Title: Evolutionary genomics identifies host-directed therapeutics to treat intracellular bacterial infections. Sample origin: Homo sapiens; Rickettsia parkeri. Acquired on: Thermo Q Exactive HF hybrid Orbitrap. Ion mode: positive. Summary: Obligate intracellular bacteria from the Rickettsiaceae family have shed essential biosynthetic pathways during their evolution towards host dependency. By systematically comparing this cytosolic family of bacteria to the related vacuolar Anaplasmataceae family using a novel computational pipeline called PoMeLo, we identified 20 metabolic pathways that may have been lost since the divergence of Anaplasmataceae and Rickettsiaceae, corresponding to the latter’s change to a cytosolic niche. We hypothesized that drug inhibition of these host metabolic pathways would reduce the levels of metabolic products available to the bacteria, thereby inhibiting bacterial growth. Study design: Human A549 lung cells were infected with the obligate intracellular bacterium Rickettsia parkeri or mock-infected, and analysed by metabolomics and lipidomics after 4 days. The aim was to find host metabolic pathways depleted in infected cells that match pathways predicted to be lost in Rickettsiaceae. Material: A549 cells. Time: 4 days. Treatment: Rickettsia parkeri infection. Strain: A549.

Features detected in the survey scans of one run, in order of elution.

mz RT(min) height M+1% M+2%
858.6211 6.68 1.7e6 - -
1552.1841 6.68 1.6e6 - -
836.6540 6.68 1.2e6 - -
568.5696 6.68 9.1e5 - -
1501.1404 6.68 8.2e5 - -
776.5606 6.69 2.9e6 40 -
775.5562 6.69 2.3e6 - -
638.6560 6.69 2.2e6 44 -
587.5489 6.69 1.6e6 - -
1151.8136 6.69 1.5e6 67 -
1557.2253 6.69 1.4e6 - -
623.6204 6.69 1.1e6 - -
774.9801 6.69 8.0e5 - -
282.2788 6.69 7.7e5 - -
668.5620 6.69 7.5e5 - -
610.6252 6.69 2.2e6 34 -
875.7571 6.69 1.5e6 - -
712.5870 6.69 8.1e5 - -
301.7908 6.70 3.3e6 - -
1554.2191 6.70 3.1e6 102 -
773.3969 6.70 1.9e6 - -
1108.7732 6.70 1.7e6 72 -
775.8611 6.70 1.6e6 47 -
775.2584 6.70 9.7e5 - -
1156.7711 6.70 7.8e5 - -
1573.2708 6.71 3.7e6 141 98
774.2652 6.71 1.8e6 62 -
855.6995 6.71 1.6e6 - -
832.6097 6.71 1.5e6 - -
776.0436 6.71 1.1e6 - -
861.7411 6.72 1.9e6 54 -
818.6737 6.72 1.3e6 50 -
821.6220 6.72 1.1e6 - -
857.6996 6.72 9.0e5 - -
984.7431 6.72 7.5e5 - -
854.6631 6.72 6.0e6 - -
598.5408 6.72 1.2e6 41 -
812.6536 6.73 6.3e6 29 -
833.6108 6.73 7.9e5 - -
615.4960 6.73 7.8e5 - -
1415.1417 6.73 7.6e5 128 -
812.5911 6.74 1.2e6 - -
983.7405 6.74 1.0e6 - -
832.6906 6.74 8.2e6 55 -
855.6636 6.74 2.5e6 - -
852.6752 6.75 3.1e6 - -
1423.1469 6.75 1.5e6 89 57
609.5247 6.76 2.9e6 41 -
728.6554 6.76 7.8e5 - -
665.4909 6.77 2.4e6 45 16
846.6357 6.77 1.4e6 61 -
839.6724 6.77 8.9e5 - -
662.5723 6.77 9.8e6 39 -
794.6425 6.77 6.1e6 51 -
764.5747 6.77 6.0e6 - -
750.5600 6.77 5.8e6 - -
704.5590 6.77 4.7e6 47 -
385.2738 6.77 2.7e6 29 -
311.2369 6.77 2.1e6 30 -
641.5117 6.77 2.0e6 41 -
667.5270 6.77 2.0e6 49 -
1505.2079 6.77 1.6e6 - -
624.6417 6.77 1.1e6 - -
877.6884 6.77 1.0e6 - -
1276.0460 6.77 1.0e6 100 -
708.5124 6.77 7.9e5 - -
293.2261 6.77 7.6e5 - -
675.5330 6.78 2.1e6 48 16
658.5778 6.78 7.8e5 - -
1449.1643 6.78 7.4e5 - -
858.7053 6.79 3.6e6 62 19
653.5506 6.79 3.2e6 - -
752.5583 6.79 2.6e6 38 -
654.5541 6.79 2.2e6 17 -
624.5569 6.79 2.2e6 48 -
825.6903 6.79 1.8e6 - -
1504.2057 6.79 1.6e6 - -
876.6850 6.79 1.5e6 - -
796.6633 6.79 1.3e6 - -
1506.2124 6.79 8.7e5 - -
1530.2205 6.80 2.8e6 107 58
916.6804 6.81 2.0e6 53 -
762.6364 6.82 8.9e6 - -
799.6735 6.82 6.7e6 - -
764.6438 6.82 1.2e6 - -
1528.1723 6.82 1.1e6 - -
1565.2353 6.82 1.0e6 103 -
1587.3157 6.82 3.2e6 112 49
872.7411 6.82 1.5e6 - -
943.6991 6.82 1.1e6 - -
797.6699 6.82 8.2e5 - -
1460.1418 6.83 3.1e6 82 45
589.5552 6.83 1.9e6 - -
1595.2744 6.83 7.7e5 - -
763.6418 6.84 4.1e6 - -
768.5897 6.85 3.9e6 49 -
686.5713 6.85 3.7e6 49 -
806.6075 6.85 3.1e6 49 -
972.7353 6.85 2.9e6 - -
871.7362 6.85 2.6e6 - -
814.2571 6.85 1.9e6 232 -
818.6951 6.85 1.1e6 - -
814.0536 6.85 1.1e6 - -
942.6963 6.85 9.7e5 - -
780.5917 6.85 9.5e6 50 -
301.7956 6.85 3.4e6 - -
815.0037 6.85 2.9e6 61 -
812.3472 6.85 2.6e6 - -
815.7803 6.85 1.4e6 - -
807.2406 6.85 1.0e6 - -
590.5597 6.85 8.1e5 - -
1517.2386 6.86 3.1e6 122 72
813.3121 6.86 1.5e6 - -
880.6780 6.86 1.2e6 - -
1231.5139 6.86 1.2e6 128 -
707.5793 6.86 1.1e6 - -
1567.2467 6.86 9.5e5 - -
814.1070 6.87 3.6e6 54 -
813.2401 6.87 2.5e6 - -
787.7382 6.87 1.4e6 73 -
1593.2680 6.87 1.3e6 100 -
820.2068 6.87 1.3e6 - -
1570.2726 6.87 2.2e6 - -
816.1865 6.87 8.2e5 - -
1574.3355 6.88 2.7e6 106 63
706.5754 6.88 2.7e6 - -
845.7202 6.88 1.1e6 - -
851.6350 6.88 8.3e5 - -
947.7253 6.88 8.1e5 - -
837.6739 6.89 2.6e6 - -
301.7869 6.89 2.0e6 - -
810.6549 6.89 3.1e6 - -
1569.2659 6.89 1.9e6 - -
1571.2739 6.89 1.3e6 - -
787.2626 6.89 1.0e6 - -
973.7410 6.90 1.3e6 - -
1577.3078 6.90 9.3e5 - -
730.5378 6.90 7.6e5 - -
646.5981 6.91 2.0e6 45 -
812.6159 6.91 1.4e6 - -
611.5618 6.91 1.1e6 - -
1279.8619 6.91 1.1e6 - -
881.6814 6.91 8.1e5 - -
809.6510 6.92 6.8e6 - -
662.6074 6.92 2.2e6 45 -
632.5985 6.92 1.2e6 62 -
793.6415 6.92 1.1e6 - -
489.3943 6.92 8.0e5 - -
786.6382 6.92 6.4e6 - -
812.6553 6.92 3.6e6 - -
538.5390 6.92 1.2e6 - -
811.6612 6.92 1.1e6 - -
874.7008 6.93 4.1e6 48 -
419.3523 6.93 3.0e6 34 -
641.5119 6.93 1.3e6 - -
618.5825 6.93 1.1e6 41 -
736.6451 6.93 9.9e5 55 -
1572.2346 6.93 9.4e5 89 -
840.6347 6.93 9.3e5 - -
475.4150 6.94 8.7e6 31 7
531.4776 6.94 1.7e6 56 -
636.5920 6.94 1.4e6 55 -
855.6979 6.94 8.8e5 - -
898.6533 6.94 8.7e5 - -
661.6132 6.94 8.3e5 - -
1548.2330 6.94 8.2e5 - -
569.4333 6.95 1.1e6 - -
754.5741 6.95 9.7e5 - -
838.6300 6.96 5.6e6 45 -
900.7175 6.96 3.6e6 51 -
301.7899 6.96 1.9e6 - -
861.6824 6.96 1.7e6 47 -
758.2218 6.96 1.4e6 71 60
816.7384 6.96 1.1e6 - -
944.7101 6.97 1.1e6 - -
789.6180 6.97 8.3e5 - -
850.6685 6.98 5.9e6 57 -
820.6568 6.98 2.7e6 55 -
813.7555 6.98 1.1e6 - -
625.5174 6.98 8.8e5 46 -
864.6454 6.99 5.7e6 56 -
620.5617 6.99 2.4e6 48 -
1144.0081 6.99 1.1e6 84 -
1160.0028 6.99 1.0e6 78 -
658.5777 6.99 1.0e6 - -
718.5751 6.99 8.5e5 62 -
782.6508 6.99 3.6e6 50 -
575.5011 6.99 2.0e6 - -
596.5977 6.99 1.7e6 42 -
788.6149 6.99 1.6e6 - -
551.5030 6.99 1.2e6 - -
607.4700 6.99 1.1e6 35 -
591.4962 7.00 7.3e6 42 10
651.5321 7.00 3.1e6 47 -
822.6389 7.00 2.2e6 62 -
732.5541 7.00 1.5e6 - -
876.6822 7.00 1.5e6 - -
620.5969 7.00 1.2e6 49 -
945.7149 7.00 9.1e5 - -
638.6073 7.00 7.5e5 - -
918.6948 7.01 7.1e6 55 22
818.6868 7.01 5.4e6 34 -
629.5507 7.02 9.0e6 40 11
1186.0183 7.02 3.5e6 69 30
611.5404 7.02 1.4e6 - -
387.2893 7.02 1.2e6 - -
313.1434 7.02 7.8e5 - -
552.5076 7.02 7.4e5 - -
798.6009 7.02 3.5e6 44 -
655.5664 7.02 1.3e6 - -
1181.0635 7.02 9.9e5 85 40
926.7323 7.02 9.3e5 - -
656.5700 7.02 8.8e5 - -
758.6033 7.03 6.1e6 44 -
824.6162 7.03 3.4e6 57 20
672.5913 7.04 3.2e6 55 15
301.7924 7.04 1.7e6 - -
651.5762 7.04 1.2e6 - -
627.5354 7.04 1.0e6 - -
685.5032 7.04 8.9e5 - -
313.2735 7.04 1.0e7 31 -
1262.0503 7.04 3.1e6 92 -
690.6021 7.04 2.4e6 - -
696.6502 7.04 2.2e6 45 -
682.6347 7.04 1.2e6 41 -
1212.0342 7.05 9.9e6 82 37
1207.0785 7.05 3.0e6 100 33
1123.7887 7.05 1.0e6 - -
626.5720 7.05 9.8e5 41 -
693.5440 7.05 9.5e5 54 -
1122.7846 7.05 9.2e5 - -
341.3050 7.06 8.2e6 29 -
633.4859 7.06 5.6e6 45 13
663.4541 7.06 4.6e6 46 -
683.5017 7.06 4.0e6 51 -
848.6610 7.06 3.1e6 63 -
890.6610 7.06 2.8e6 57 -
650.5721 7.06 2.8e6 - -
1182.7924 7.06 1.9e6 73 31
745.5950 7.06 1.1e6 - -
646.6123 7.06 1.0e6 - -
1257.0951 7.06 7.6e5 104 83
688.5876 7.07 5.8e6 54 -
808.6638 7.07 5.5e6 63 -
645.5452 7.07 5.4e6 41 -
748.5854 7.07 4.4e6 49 11
595.5297 7.07 3.1e6 37 11
361.2736 7.07 2.1e6 27 -
1170.0239 7.07 1.9e6 66 38
732.6507 7.07 8.8e5 - -
807.6101 7.07 7.8e5 - -
853.6886 7.07 3.4e6 36 -
621.5446 7.07 2.5e6 44 -
1233.0936 7.07 1.8e6 75 43
746.6659 7.07 1.6e6 55 -
1196.0400 7.07 1.5e6 85 46
301.7881 7.07 1.3e6 - -
691.6065 7.07 1.2e6 - -
1165.0679 7.07 8.3e5 107 -
708.6510 7.07 7.9e5 - -
1238.0499 7.08 5.5e6 86 35
552.5717 7.08 4.5e6 36 -
837.6824 7.08 4.4e6 61 -
553.5195 7.08 4.1e6 38 10
311.2580 7.08 2.2e6 21 -
744.5906 7.08 2.0e6 - -
535.5088 7.08 1.8e6 27 -
1288.0644 7.08 1.4e6 92 48
367.3207 7.08 1.1e6 30 -
287.2368 7.08 9.0e5 - -
653.5846 7.08 8.4e5 - -
636.5929 7.08 8.3e5 - -
603.5346 7.09 8.8e6 37 -
579.5352 7.09 5.3e6 39 7
676.5877 7.09 4.3e6 39 -
659.5016 7.09 3.7e6 45 -
596.5616 7.09 2.9e6 49 -
561.5246 7.09 1.7e6 - -
714.6036 7.09 1.6e6 65 -
300.1445 7.09 1.5e6 - -
722.6663 7.09 1.4e6 67 -
570.5459 7.09 1.2e6 32 -
652.5855 7.09 1.0e6 - -
576.5052 7.09 9.3e5 - -
236.1676 7.09 8.8e5 - -
864.6867 7.09 7.5e5 45 -
666.5657 7.09 1.5e6 41 -
806.6060 7.09 1.2e6 - -
874.6709 7.09 9.7e5 52 -
645.5340 7.11 2.5e6 - -
630.6154 7.11 1.4e6 - -
1497.9593 7.11 9.2e5 47 -
1222.0543 7.12 1.1e6 77 33
605.5449 7.12 8.4e5 - -
1513.9829 7.12 8.3e5 109 -
1264.0626 7.12 2.5e6 89 44
601.5169 7.12 1.9e6 42 -
725.3967 7.12 1.0e6 - -
832.6638 7.13 7.1e6 53 19
620.5981 7.13 5.7e6 46 -
792.6682 7.13 2.9e6 - -
634.6138 7.13 1.5e6 49 -
1496.9563 7.13 1.2e6 - -
804.5887 7.13 7.8e5 - -
603.5912 7.14 9.2e5 - -
594.5823 7.16 4.4e6 45 9
602.5876 7.16 2.0e6 - -
576.5715 7.16 1.9e6 44 -
766.6550 7.16 1.8e6 46 -
793.6741 7.16 1.8e6 - -
604.6024 7.16 1.2e6 36 -
616.5643 7.16 9.3e5 46 -
806.6486 7.17 3.5e6 52 -
327.0081 7.17 7.9e5 - -
850.6319 7.18 1.0e7 59 18
578.5875 7.18 2.4e6 42 -
740.6194 7.18 7.8e5 62 -
896.7017 7.19 1.9e6 - -
808.6212 7.19 1.8e6 48 20
1293.8777 7.19 1.5e6 68 36
842.7178 7.19 1.2e6 - -
672.5926 7.20 6.6e6 47 14
830.6631 7.20 4.9e6 41 -
774.6380 7.20 4.1e6 48 -
876.6864 7.20 3.1e6 66 -
849.6846 7.20 2.8e6 - -
666.5960 7.20 2.0e6 28 -
365.3050 7.20 7.9e5 28 -
859.7306 7.20 7.4e5 - -
1174.7796 7.20 7.4e5 43 -
852.6841 7.20 9.3e6 - -
824.6164 7.20 8.5e6 51 -
846.6739 7.20 7.8e6 57 13
1152.7988 7.20 3.0e6 67 25
655.5662 7.20 2.2e6 54 12
677.5475 7.20 1.5e6 53 16
301.7916 7.20 1.1e6 - -
758.5702 7.20 8.5e5 - -
628.6032 7.21 8.5e6 41 -
823.6685 7.21 7.8e6 50 -
826.6303 7.21 3.8e6 - -
733.7188 7.21 3.0e6 - -
704.6668 7.21 2.7e6 49 13
748.7376 7.21 1.7e6 22 -
836.6999 7.21 1.0e6 61 -
876.6442 7.21 9.1e5 47 -
646.5782 7.23 6.1e6 43 -
650.5723 7.23 4.0e6 42 -
629.5511 7.23 2.7e6 46 -
747.7339 7.23 2.3e6 - -
538.5573 7.23 1.6e6 - -
734.7223 7.23 1.5e6 31 -
668.5955 7.24 5.9e6 50 13
651.5327 7.24 1.9e6 48 16
822.6353 7.24 1.8e6 - -
860.6393 7.24 1.5e6 44 -
698.6079 7.24 8.9e5 53 -
690.6510 7.24 7.9e5 - -
827.6334 7.25 9.4e5 - -
822.5981 7.25 8.0e5 - -
655.5279 7.25 1.5e6 53 15
848.6515 7.26 1.6e6 48 -
858.7133 7.26 1.3e6 34 -
642.5799 7.26 1.3e6 - -
632.5985 7.26 8.0e5 32 -
785.6257 7.27 1.5e6 18 -
650.6083 7.27 1.2e6 - -
801.6551 7.29 6.7e6 - -
856.6792 7.29 6.1e6 51 12
920.7105 7.29 3.1e6 67 24
796.6656 7.30 2.8e6 47 -
815.6821 7.30 6.0e6 - -
834.7073 7.30 2.7e6 21 -
882.6947 7.30 2.6e6 63 -
693.5437 7.30 2.5e6 52 -
798.6354 7.30 2.3e6 47 -
837.6596 7.30 2.1e6 - -
634.6136 7.30 8.3e5 - -
709.5158 7.30 7.3e5 44 -
688.5879 7.32 6.4e6 45 -
622.5777 7.32 1.0e6 60 -
670.5771 7.32 9.0e5 32 -
627.5325 7.32 8.1e5 36 -
605.5505 7.32 8.1e5 47 -
836.6586 7.33 4.4e6 - -
824.6496 7.34 8.4e6 51 -
853.6850 7.34 5.9e6 48 -
782.6064 7.34 3.8e6 50 -
860.7219 7.34 3.4e6 59 15
850.6675 7.34 2.8e6 54 -
1153.8310 7.34 1.1e6 73 30
652.6240 7.34 7.6e5 40 -
1162.8182 7.34 7.5e5 - -
1136.8035 7.35 5.4e6 70 27
808.6220 7.35 1.6e6 51 -
624.6414 7.35 1.4e6 51 -
990.7454 7.35 1.1e6 59 17
653.6756 7.35 9.0e5 - -
529.4619 7.35 5.7e6 35 9
473.3992 7.35 1.4e6 35 -
